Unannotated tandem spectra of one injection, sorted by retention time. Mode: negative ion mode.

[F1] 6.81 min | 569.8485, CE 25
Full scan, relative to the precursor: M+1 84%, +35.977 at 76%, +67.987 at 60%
<peaks>
170.1165, 461
174.9553, 955
187.1004, 488
213.7588, 999
240.0373, 434
301.9491, 839
</peaks>

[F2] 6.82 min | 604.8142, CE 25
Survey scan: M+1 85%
<peaks>
112.9854, 999
119.0313, 366
146.1807, 402
166.0985, 432
214.8082, 361
217.9300, 494
248.9007, 397
248.9604, 505
379.3618, 535
400.8476, 627
486.1328, 353
</peaks>

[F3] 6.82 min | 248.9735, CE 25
<peaks>
112.9850, 999
180.9121, 92
180.9238, 44
180.9729, 31
248.9740, 707
</peaks>

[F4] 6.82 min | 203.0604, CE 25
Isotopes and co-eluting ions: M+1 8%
<peaks>
114.9378, 70
118.9656, 101
156.9993, 70
158.9973, 49
161.0130, 999
203.0605, 216
</peaks>

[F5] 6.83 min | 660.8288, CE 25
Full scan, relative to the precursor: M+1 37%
<peaks>
112.9851, 328
174.9550, 516
199.1706, 390
203.0252, 296
225.1863, 999
227.2013, 683
252.9146, 310
253.2188, 351
304.9144, 839
320.9063, 393
388.8922, 339
549.1916, 302
</peaks>

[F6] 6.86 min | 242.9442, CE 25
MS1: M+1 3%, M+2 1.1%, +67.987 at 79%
<peaks>
146.9608, 281
174.9559, 999
</peaks>

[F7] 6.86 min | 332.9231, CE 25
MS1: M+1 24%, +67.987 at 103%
<peaks>
96.8971, 42
108.0980, 37
112.9850, 999
115.9833, 42
146.9616, 42
170.9767, 51
174.9554, 67
180.9728, 61
196.8874, 52
264.8746, 49
264.9345, 50
265.1489, 224
301.9115, 52
307.0245, 53
</peaks>

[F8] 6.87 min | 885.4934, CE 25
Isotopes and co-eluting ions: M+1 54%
<peaks>
76.0248, 218
103.8959, 231
214.0152, 672
279.2342, 999
327.2357, 326
817.5017, 446
</peaks>

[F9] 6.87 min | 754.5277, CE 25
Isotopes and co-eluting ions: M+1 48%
<peaks>
112.9850, 266
227.2025, 999
255.2334, 630
278.9152, 429
694.5134, 460
</peaks>

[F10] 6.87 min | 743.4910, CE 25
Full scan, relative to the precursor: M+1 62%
<peaks>
112.9850, 325
220.1057, 186
236.7850, 199
253.2175, 999
279.2342, 863
510.4187, 208
656.1339, 199
683.5178, 393
743.4935, 253
</peaks>

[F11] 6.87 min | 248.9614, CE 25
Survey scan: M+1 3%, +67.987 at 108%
<peaks>
112.9850, 999
180.9120, 73
180.9235, 44
</peaks>

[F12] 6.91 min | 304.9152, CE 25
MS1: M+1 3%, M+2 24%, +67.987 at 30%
<peaks>
146.9608, 171
174.9560, 999
304.9150, 34
</peaks>

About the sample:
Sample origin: Homo sapiens
Acquired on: ABI Sciex 6600 TripleTOF
Preparation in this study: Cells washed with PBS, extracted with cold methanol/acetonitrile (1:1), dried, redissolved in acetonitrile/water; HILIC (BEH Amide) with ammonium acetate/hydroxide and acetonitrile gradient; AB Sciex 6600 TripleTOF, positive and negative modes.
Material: Cultured cells
Genotype: circLARP2 knockout
Strain: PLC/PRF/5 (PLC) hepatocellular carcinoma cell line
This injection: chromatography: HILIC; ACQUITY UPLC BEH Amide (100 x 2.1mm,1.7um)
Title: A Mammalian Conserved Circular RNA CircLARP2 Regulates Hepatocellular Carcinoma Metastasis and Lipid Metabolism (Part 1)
